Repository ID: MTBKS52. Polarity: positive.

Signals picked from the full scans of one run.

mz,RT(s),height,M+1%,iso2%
636.652,972,4.1e1,-,-
510.512,972,3.0e1,-,-
649.641,972,2.3e1,-,-
313.240,972,2.1e1,-,-
339.347,972,2.0e1,-,-
657.624,972,1.7e1,-,-
601.430,973,4.1e1,-,-
585.439,973,3.3e1,-,-
357.266,973,3.2e1,-,-
223.996,973,3.1e1,-,-
563.537,973,2.6e1,-,-
690.679,973,2.6e1,-,-
680.702,973,2.0e1,-,-
665.449,973,1.9e1,-,-
112.087,973,1.8e1,-,-
716.205,973,1.5e1,-,-
579.572,973,4.0e1,-,-
146.986,973,3.8e1,-,-
540.566,973,3.5e1,-,-
560.530,973,2.9e1,-,-
217.116,973,1.6e1,-,-
395.367,973,1.5e1,-,-
141.000,974,2.8e1,-,-
690.706,974,2.5e1,-,-
511.498,974,2.1e1,-,-
804.552,974,1.7e1,-,-
702.561,974,1.6e1,-,-
634.635,974,4.6e1,-,-
357.274,974,3.2e1,-,-
652.682,974,2.6e1,-,-
217.109,974,1.9e1,-,-
675.679,974,1.6e1,-,-
620.612,975,5.2e1,-,-
548.527,975,4.7e1,-,-
445.324,975,2.6e1,-,-
714.484,975,1.9e1,-,-
576.549,975,4.7e1,-,-
609.612,975,3.1e1,-,-
591.568,975,2.9e1,-,-
339.355,975,2.6e1,-,-
714.689,975,1.9e1,-,-
484.487,975,1.9e1,-,-
730.552,975,1.6e1,-,-
577.400,975,1.5e1,-,-
445.128,976,5.1e1,-,-
372.110,976,4.7e1,-,-
635.644,976,3.7e1,-,-
560.523,976,3.5e1,-,-
632.213,976,3.5e1,-,-
780.559,976,3.5e1,-,-
783.588,976,2.6e1,-,-
791.563,976,2.1e1,-,-
570.609,976,1.9e1,-,-
541.560,976,1.8e1,-,-
595.158,976,1.8e1,-,-
100.014,976,1.6e1,-,-
677.684,976,1.5e1,-,-
632.613,976,4.3e1,-,-
624.643,976,4.2e1,-,-
593.166,976,4.0e1,-,-
182.969,976,3.6e1,-,-
638.661,976,3.5e1,-,-
619.603,976,2.9e1,-,-
647.643,976,2.6e1,-,-
532.494,976,2.4e1,-,-
525.524,976,2.1e1,-,-
515.872,976,1.6e1,-,-
395.375,976,1.5e1,-,-
604.583,977,5.4e1,49,-
538.534,977,4.2e1,49,-
616.580,977,3.8e1,-,-
660.650,977,3.5e1,-,-
588.560,977,3.5e1,-,-
628.570,977,2.6e1,-,-
537.528,977,2.5e1,-,-
927.266,977,2.2e1,-,-
651.651,977,2.0e1,-,-
763.533,977,1.8e1,-,-
500.523,977,1.8e1,-,-
102.132,977,1.6e1,-,-
673.642,977,1.4e1,-,-
522.507,977,3.8e1,-,-
551.538,977,3.5e1,-,-
182.193,977,3.2e1,-,-
649.652,977,2.4e1,-,-
583.614,977,2.4e1,-,-
688.683,977,2.2e1,-,-
487.379,977,1.7e1,-,-
622.632,978,5.7e1,-,-
646.631,978,4.4e1,-,-
540.546,978,4.3e1,-,-
630.594,978,3.7e1,-,-
186.989,978,2.8e1,-,-
704.711,978,2.4e1,-,-
529.441,978,1.7e1,-,-
712.659,978,1.6e1,-,-
243.893,978,2.7e1,-,-
558.502,978,2.3e1,-,-
520.495,978,2.2e1,-,-
146.986,979,4.7e1,-,-
636.652,979,4.6e1,-,-
182.193,979,3.2e1,-,-
608.307,979,2.6e1,-,-
612.554,979,2.0e1,-,-
113.966,979,1.5e1,-,-
554.578,979,4.7e1,-,-
562.544,979,4.5e1,-,-
606.293,979,4.5e1,-,-
610.627,979,4.1e1,-,-
650.665,979,4.1e1,-,-
635.631,979,2.8e1,-,-
341.281,979,1.6e1,-,-
644.623,980,4.1e1,-,-
664.678,980,3.7e1,-,-
484.496,980,2.1e1,-,-
470.478,980,1.8e1,-,-
102.129,980,1.7e1,-,-
136.028,980,1.7e1,-,-
525.527,980,2.7e1,-,-
677.671,980,2.5e1,-,-
577.555,980,2.5e1,-,-
691.692,980,1.8e1,-,-
568.586,981,6.0e1,-,-
143.963,981,3.2e1,-,-
645.613,981,2.3e1,-,-
429.329,981,2.2e1,-,-
621.410,981,2.0e1,-,-
406.336,981,5.2e1,31,-
648.647,981,4.4e1,-,-
596.612,981,3.9e1,-,-
182.197,981,3.5e1,-,-
556.586,981,2.8e1,-,-
670.634,981,2.1e1,-,-
523.501,981,2.1e1,-,-
637.655,981,2.0e1,-,-
627.560,981,1.5e1,-,-
492.463,982,2.2e1,-,-
564.551,982,5.7e1,-,-
498.495,982,2.5e1,-,-
663.463,982,2.0e1,-,-
558.510,982,1.8e1,-,-
541.554,982,1.7e1,-,-
660.648,983,3.1e1,65,-
642.594,983,2.9e1,-,-
441.349,983,2.5e1,-,-
937.598,983,2.0e1,-,-
721.541,983,1.5e1,-,-
553.549,983,3.1e1,-,-
650.674,983,2.7e1,-,-
575.413,983,1.6e1,-,-
489.333,983,1.5e1,-,-
550.537,984,5.0e1,-,-
540.556,984,3.8e1,-,-
534.501,984,3.5e1,-,-
600.554,984,2.7e1,-,-
526.434,984,1.7e1,-,-
514.530,984,1.5e1,-,-
634.628,984,5.4e1,-,-
583.606,984,1.8e1,-,-
838.596,984,1.7e1,-,-
702.705,984,1.7e1,-,-
557.491,984,1.6e1,-,-
832.650,985,2.4e1,-,-
569.578,985,2.4e1,-,-
533.494,985,1.5e1,-,-
602.569,985,3.7e1,63,-
526.543,985,3.1e1,-,-
563.541,985,2.9e1,-,-
546.499,985,2.8e1,-,-
555.575,985,2.4e1,-,-
617.599,985,2.4e1,-,-
549.522,985,2.2e1,-,-
575.525,985,2.0e1,-,-
273.176,985,2.0e1,-,-
112.091,985,1.9e1,-,-
726.714,985,1.7e1,-,-
453.790,985,1.7e1,-,-
763.523,985,1.6e1,-,-
528.563,985,1.6e1,-,-
789.623,985,1.5e1,-,-
580.585,986,5.5e1,-,-
604.585,986,5.0e1,59,-
650.660,986,4.1e1,65,-
793.574,986,3.9e1,54,-
512.525,986,2.8e1,-,-
141.001,986,2.4e1,-,-
531.410,986,2.3e1,-,-
511.518,986,1.7e1,-,-
606.599,986,6.0e1,59,-
588.556,986,3.7e1,-,-
217.109,986,2.1e1,-,-
546.515,986,2.1e1,-,-
391.295,986,1.7e1,-,-
716.721,986,1.5e1,-,-
564.555,987,5.6e1,-,-
619.606,987,3.1e1,-,-
607.611,987,2.8e1,-,-
614.569,987,2.3e1,-,-
551.545,987,2.3e1,-,-
788.623,987,2.3e1,-,-
